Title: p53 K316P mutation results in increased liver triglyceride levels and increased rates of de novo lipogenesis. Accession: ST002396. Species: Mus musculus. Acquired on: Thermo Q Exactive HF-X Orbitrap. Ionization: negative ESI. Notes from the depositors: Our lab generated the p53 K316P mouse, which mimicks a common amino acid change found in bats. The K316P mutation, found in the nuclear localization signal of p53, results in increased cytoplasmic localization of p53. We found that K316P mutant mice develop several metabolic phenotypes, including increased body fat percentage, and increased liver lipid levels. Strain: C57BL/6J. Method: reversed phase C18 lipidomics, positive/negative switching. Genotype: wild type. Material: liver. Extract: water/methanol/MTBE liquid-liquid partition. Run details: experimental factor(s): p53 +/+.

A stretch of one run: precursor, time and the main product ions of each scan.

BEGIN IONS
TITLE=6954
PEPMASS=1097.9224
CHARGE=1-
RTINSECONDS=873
78.9579 100
106.9004 10
168.0428 79
180.0518 11
182.0215 11
255.2337 62
283.2642 75
517.2695 12
591.1559 13
600.2050 14
618.6335 15
644.6935 13
653.8559 13
753.6251 24
781.6566 28
905.5816 14
1037.8967 30
END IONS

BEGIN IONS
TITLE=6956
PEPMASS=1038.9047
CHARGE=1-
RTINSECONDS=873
78.9581 100
98.1317 17
168.0419 68
224.1781 19
255.2341 37
283.2630 42
284.2683 24
401.9396 20
425.7787 19
443.8514 17
754.6166 21
END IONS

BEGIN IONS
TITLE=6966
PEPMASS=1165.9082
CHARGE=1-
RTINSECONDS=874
112.9845 100
261.2153 41
302.1887 84
444.7993 45
457.7444 41
616.3700 46
710.9332 45
771.2589 47
END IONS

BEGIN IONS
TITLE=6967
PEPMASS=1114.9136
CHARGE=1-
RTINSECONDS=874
192.2457 95
240.8316 91
1077.9794 100
1084.0245 96
END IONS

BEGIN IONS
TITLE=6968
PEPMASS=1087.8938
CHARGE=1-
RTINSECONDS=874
78.9441 36
78.9576 100
111.8784 41
168.0428 55
262.8740 32
283.2641 74
END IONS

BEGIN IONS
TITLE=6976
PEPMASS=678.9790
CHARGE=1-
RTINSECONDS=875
61.0088 8
149.1167 4
166.9920 100
196.0768 4
230.8919 4
233.9119 5
314.9869 18
351.3118 5
544.7960 5
678.9784 17
END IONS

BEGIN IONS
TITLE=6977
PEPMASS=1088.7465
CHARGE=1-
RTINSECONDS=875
75.9180 21
78.9577 52
143.1186 36
155.0818 54
168.0432 45
197.1297 100
256.2038 35
257.1634 27
283.2647 47
759.2148 24
1088.7421 36
END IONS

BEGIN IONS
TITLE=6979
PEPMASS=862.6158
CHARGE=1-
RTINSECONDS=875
61.0084 81
75.0359 47
108.0903 57
179.8205 47
213.0150 70
249.9082 53
302.1916 100
376.9204 50
640.0775 51
END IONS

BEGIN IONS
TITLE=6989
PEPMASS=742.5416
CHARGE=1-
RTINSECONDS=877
61.0070 58
241.0286 31
279.2316 100
309.3121 32
456.4878 34
675.9850 34
END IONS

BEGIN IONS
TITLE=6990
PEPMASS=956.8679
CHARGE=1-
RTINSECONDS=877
72.4794 37
150.4213 38
190.4769 48
231.8368 50
279.2331 100
END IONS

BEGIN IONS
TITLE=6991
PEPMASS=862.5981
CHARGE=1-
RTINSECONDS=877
88.9238 30
217.2065 64
217.2312 100
302.2778 37
END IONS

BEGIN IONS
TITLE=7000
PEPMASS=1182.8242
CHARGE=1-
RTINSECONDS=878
89.5835 44
107.8408 37
167.5410 43
173.7507 45
212.7313 36
216.6322 100
216.6564 88
244.6280 41
666.9114 47
702.8743 50
END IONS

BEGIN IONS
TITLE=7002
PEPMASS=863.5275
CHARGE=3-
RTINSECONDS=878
435.0205 100
END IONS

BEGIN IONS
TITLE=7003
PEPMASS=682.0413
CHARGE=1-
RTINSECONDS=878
61.0083 66
79.8903 34
153.8465 36
213.0127 57
453.0342 100
521.2584 38
682.0363 45
END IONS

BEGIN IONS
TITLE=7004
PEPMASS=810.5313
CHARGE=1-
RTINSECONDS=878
61.0022 42
61.0053 100
66.9153 37
118.0804 41
158.9606 43
283.2661 67
404.4868 46
435.4317 43
496.0641 36
702.7952 73
END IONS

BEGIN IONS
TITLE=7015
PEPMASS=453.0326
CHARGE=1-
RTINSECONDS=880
69.0809 7
88.0026 7
143.0103 22
166.9764 8
213.0139 45
215.2607 36
453.0345 100
END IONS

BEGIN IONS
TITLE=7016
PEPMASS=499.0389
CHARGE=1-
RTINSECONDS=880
84.9313 13
152.1014 14
215.2629 100
335.7486 15
453.0344 75
END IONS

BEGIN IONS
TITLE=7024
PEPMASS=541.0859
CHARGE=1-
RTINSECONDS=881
66.9207 4
74.0364 4
97.1066 5
195.0230 10
213.0140 86
217.0072 15
257.0040 6
263.9980 6
497.0959 100
END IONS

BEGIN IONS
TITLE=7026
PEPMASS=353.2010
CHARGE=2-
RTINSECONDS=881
61.0054 6
61.0086 8
75.2427 4
96.9591 35
117.0810 4
131.2482 5
139.2807 5
140.6835 4
157.7081 4
184.9619 4
247.5754 4
266.9873 8
302.1879 7
332.9830 6
353.2008 100
END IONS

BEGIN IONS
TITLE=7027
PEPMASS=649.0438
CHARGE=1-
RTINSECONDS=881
50.1227 11
53.7629 13
61.0124 22
78.5862 13
78.8229 11
100.6723 13
113.3004 13
305.9873 13
427.6063 13
649.0477 100
END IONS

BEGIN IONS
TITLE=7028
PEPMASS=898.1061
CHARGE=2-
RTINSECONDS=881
156.5345 22
227.2016 100
255.9833 24
266.3302 25
293.2800 22
379.0598 28
END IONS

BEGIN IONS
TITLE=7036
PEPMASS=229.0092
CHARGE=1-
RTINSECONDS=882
229.0091 100
END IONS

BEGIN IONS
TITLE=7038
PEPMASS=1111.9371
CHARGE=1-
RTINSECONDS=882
78.9581 69
93.1171 28
168.0427 56
173.0527 27
238.3024 24
244.8041 35
283.2646 100
767.6422 31
861.6479 33
END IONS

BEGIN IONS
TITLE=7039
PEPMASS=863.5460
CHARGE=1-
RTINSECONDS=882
61.0078 100
213.0139 89
370.2957 43
END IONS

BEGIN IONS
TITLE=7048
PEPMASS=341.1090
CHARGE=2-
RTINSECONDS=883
50.0918 5
53.1108 4
59.0127 60
61.0084 7
62.7257 4
71.0128 33
89.0233 100
101.0231 26
113.0237 20
119.0340 38
131.0340 4
161.0440 8
179.0553 18
216.9898 8
227.3330 4
236.9958 5
252.9883 5
280.9838 7
300.9908 6
333.4724 5
341.1089 13
END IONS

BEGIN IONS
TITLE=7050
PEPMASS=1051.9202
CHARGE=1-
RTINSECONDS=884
78.9579 60
85.0906 23
168.0426 53
169.1557 30
283.2652 90
302.1898 100
645.6412 28
645.9516 27
681.1667 26
711.2504 33
767.6464 28
770.4459 26
END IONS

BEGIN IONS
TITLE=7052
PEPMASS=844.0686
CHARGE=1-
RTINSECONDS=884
61.0060 100
114.1284 52
231.9494 62
252.0161 71
302.2337 82
END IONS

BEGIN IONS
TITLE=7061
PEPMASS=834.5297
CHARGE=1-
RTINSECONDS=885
61.0046 100
166.8078 40
302.1939 84
345.1989 41
END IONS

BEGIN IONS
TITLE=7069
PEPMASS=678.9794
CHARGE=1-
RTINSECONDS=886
56.9790 4
61.0101 7
166.9918 100
314.9868 18
541.2980 5
678.9822 12
END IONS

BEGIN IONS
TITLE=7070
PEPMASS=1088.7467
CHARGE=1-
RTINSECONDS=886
97.0391 32
101.0707 34
143.1176 44
155.0819 73
182.8136 35
186.1243 79
197.1284 100
205.2583 31
217.9275 94
266.8274 32
290.0107 35
310.2121 34
369.3818 32
670.8035 29
689.3243 40
812.7034 31
END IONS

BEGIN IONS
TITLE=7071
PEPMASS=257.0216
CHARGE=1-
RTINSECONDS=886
61.0119 30
197.0019 14
202.1153 11
213.0139 100
216.9884 38
217.0092 15
219.8450 11
236.9965 15
257.0214 60
END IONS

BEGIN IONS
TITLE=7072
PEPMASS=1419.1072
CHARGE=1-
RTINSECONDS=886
104.0575 77
249.9062 100
283.2129 85
567.3054 98
703.8566 89
END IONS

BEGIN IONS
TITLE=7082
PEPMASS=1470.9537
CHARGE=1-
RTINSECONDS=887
152.9958 18
217.1988 69
232.9056 20
270.0562 20
279.2346 100
695.5916 20
1194.5150 21
1265.1134 25
END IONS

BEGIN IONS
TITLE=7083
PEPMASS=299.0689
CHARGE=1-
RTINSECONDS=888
103.1023 5
134.9499 5
142.1646 6
185.9379 5
195.1897 5
213.0153 10
216.8656 15
216.8894 10
232.9850 6
238.9929 8
247.9411 6
253.2533 7
255.7556 7
256.9933 8
257.0222 100
258.9991 9
278.9844 59
299.0684 52
END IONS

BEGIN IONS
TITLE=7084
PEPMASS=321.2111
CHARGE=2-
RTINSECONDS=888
50.7571 2
55.5270 3
61.0140 6
66.6603 3
68.1555 3
96.9591 43
108.0571 2
110.4804 3
186.6428 3
252.9882 4
254.9869 9
260.9973 6
280.9847 5
300.9858 5
321.2108 100
END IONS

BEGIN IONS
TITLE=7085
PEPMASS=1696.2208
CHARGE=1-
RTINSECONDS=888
117.5669 26
157.3958 27
168.8384 26
212.8520 26
235.6354 26
302.2366 100
384.2398 27
694.1966 30
713.0026 49
789.5033 32
1543.2458 29
END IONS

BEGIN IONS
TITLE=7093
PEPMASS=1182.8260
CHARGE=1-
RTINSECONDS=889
110.9821 76
195.2207 91
207.7594 80
350.9801 77
512.1147 100
746.3641 90
1019.3733 84
END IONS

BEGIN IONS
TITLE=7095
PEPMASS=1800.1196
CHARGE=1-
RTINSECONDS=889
138.6439 37
252.3759 46
302.2390 100
545.5218 35
661.7368 38
832.0286 39
1148.4611 38
1800.1265 60
END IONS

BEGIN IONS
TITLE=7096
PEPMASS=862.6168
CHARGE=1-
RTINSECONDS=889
207.8923 16
213.0152 39
216.0234 100
293.2813 17
404.6551 20
END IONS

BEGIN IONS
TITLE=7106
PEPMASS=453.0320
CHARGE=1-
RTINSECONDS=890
61.0083 9
61.0112 17
68.9625 7
112.9843 15
143.0104 25
180.2342 7
209.0793 9
213.0130 41
453.0348 100
END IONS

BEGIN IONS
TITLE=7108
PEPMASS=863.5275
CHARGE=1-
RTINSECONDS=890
61.0082 64
134.9281 34
163.1942 35
213.0141 100
353.3784 34
451.9543 35
END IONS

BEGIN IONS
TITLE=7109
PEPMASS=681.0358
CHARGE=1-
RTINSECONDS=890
61.0029 100
61.0060 60
90.0751 62
137.8508 47
213.0138 59
344.6764 49
622.0475 59
681.0350 75
END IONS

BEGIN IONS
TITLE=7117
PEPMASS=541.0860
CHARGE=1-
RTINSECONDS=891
195.0238 6
213.0141 47
217.0261 7
497.0955 100
END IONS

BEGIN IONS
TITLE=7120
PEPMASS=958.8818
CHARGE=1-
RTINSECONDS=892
82.9218 88
99.8826 60
128.8437 67
133.9242 64
212.8723 71
238.1086 79
283.2629 100
END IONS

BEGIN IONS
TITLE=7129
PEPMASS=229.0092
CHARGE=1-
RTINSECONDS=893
229.0091 100
END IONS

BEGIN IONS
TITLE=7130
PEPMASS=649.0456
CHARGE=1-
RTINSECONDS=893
61.0060 15
61.0091 24
84.8716 9
183.9886 12
196.0447 12
301.1474 11
435.0234 26
437.9875 12
609.6304 12
649.0429 100
END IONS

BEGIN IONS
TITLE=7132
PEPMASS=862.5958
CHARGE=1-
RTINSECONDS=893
61.0105 45
61.0136 30
113.8869 23
166.1164 23
213.0139 58
246.2988 28
302.1903 100
359.9689 27
454.3558 25
589.4490 27
709.3864 30
781.0377 28
END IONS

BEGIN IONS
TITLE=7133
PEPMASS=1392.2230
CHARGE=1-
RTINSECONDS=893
182.1642 86
678.9237 100
END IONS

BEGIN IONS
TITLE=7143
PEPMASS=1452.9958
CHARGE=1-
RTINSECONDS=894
152.9961 18
204.2581 17
215.2687 100
279.2325 26
392.6558 21
402.0335 17
542.3372 17
583.4709 17
END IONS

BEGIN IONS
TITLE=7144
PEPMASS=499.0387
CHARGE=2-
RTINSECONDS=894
51.9693 21
61.0087 55
67.5637 23
76.7449 22
191.5400 23
418.0165 22
453.0323 100
465.9390 24
END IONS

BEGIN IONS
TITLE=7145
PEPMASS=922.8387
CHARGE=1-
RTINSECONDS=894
74.8380 80
77.3926 87
92.8707 83
108.6878 98
154.4362 77
644.1675 100
END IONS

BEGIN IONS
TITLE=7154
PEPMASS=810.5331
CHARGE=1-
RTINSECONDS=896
61.0088 100
152.9950 73
192.7815 54
299.0302 77
728.6338 60
END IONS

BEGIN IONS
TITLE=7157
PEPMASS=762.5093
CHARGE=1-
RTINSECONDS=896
61.0045 100
98.9035 47
147.8569 50
243.9969 51
302.2353 82
411.8484 54
488.2370 53
END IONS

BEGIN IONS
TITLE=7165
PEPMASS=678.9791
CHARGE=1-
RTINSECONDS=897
61.0082 4
166.9918 100
302.1846 6
314.9859 20
601.4211 4
678.9797 13
END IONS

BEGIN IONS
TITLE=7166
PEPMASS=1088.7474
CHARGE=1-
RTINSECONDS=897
76.9669 42
143.1185 66
155.0821 91
157.1344 42
197.1293 83
197.1626 34
234.7523 40
256.2024 42
302.2328 39
567.4594 42
598.7266 38
672.9520 38
679.0896 39
708.4172 43
888.7533 42
893.6207 100
1088.7576 45
END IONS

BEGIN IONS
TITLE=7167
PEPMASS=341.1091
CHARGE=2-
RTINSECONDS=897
59.0127 51
60.2134 5
61.0081 10
71.0128 37
87.0076 6
89.0232 100
101.0233 22
113.0232 29
119.0341 39
158.0079 6
164.6020 6
179.0547 12
216.9897 8
252.9874 8
254.9856 9
272.8953 6
290.9840 7
300.9905 6
307.4062 6
320.9967 12
332.4558 7
341.1090 11
END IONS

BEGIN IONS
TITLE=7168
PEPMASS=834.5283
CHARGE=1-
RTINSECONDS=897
230.1294 67
255.0830 71
283.2647 100
302.1963 95
355.3709 74
END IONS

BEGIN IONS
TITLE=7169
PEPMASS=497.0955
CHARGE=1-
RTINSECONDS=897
57.9161 6
62.0113 6
62.0213 6
195.0242 12
213.0139 100
215.2752 47
302.2412 8
436.9911 7
497.0973 47
END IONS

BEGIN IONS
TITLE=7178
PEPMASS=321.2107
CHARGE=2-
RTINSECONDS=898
60.8362 3
80.9809 2
96.9590 44
116.7805 2
194.6665 3
215.6515 16
252.9893 6
254.9864 8
265.8734 2
265.9110 2
277.2702 3
280.9841 3
300.9875 11
321.2103 100
327.3854 3
334.6893 3
END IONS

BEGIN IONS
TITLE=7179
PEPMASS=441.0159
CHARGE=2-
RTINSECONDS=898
53.0250 9
54.3633 9
59.0918 12
60.7200 16
68.2189 9
96.9592 33
105.0040 10
147.3641 9
217.2121 21
217.2368 19
356.8911 10
441.0151 100
447.5973 11
END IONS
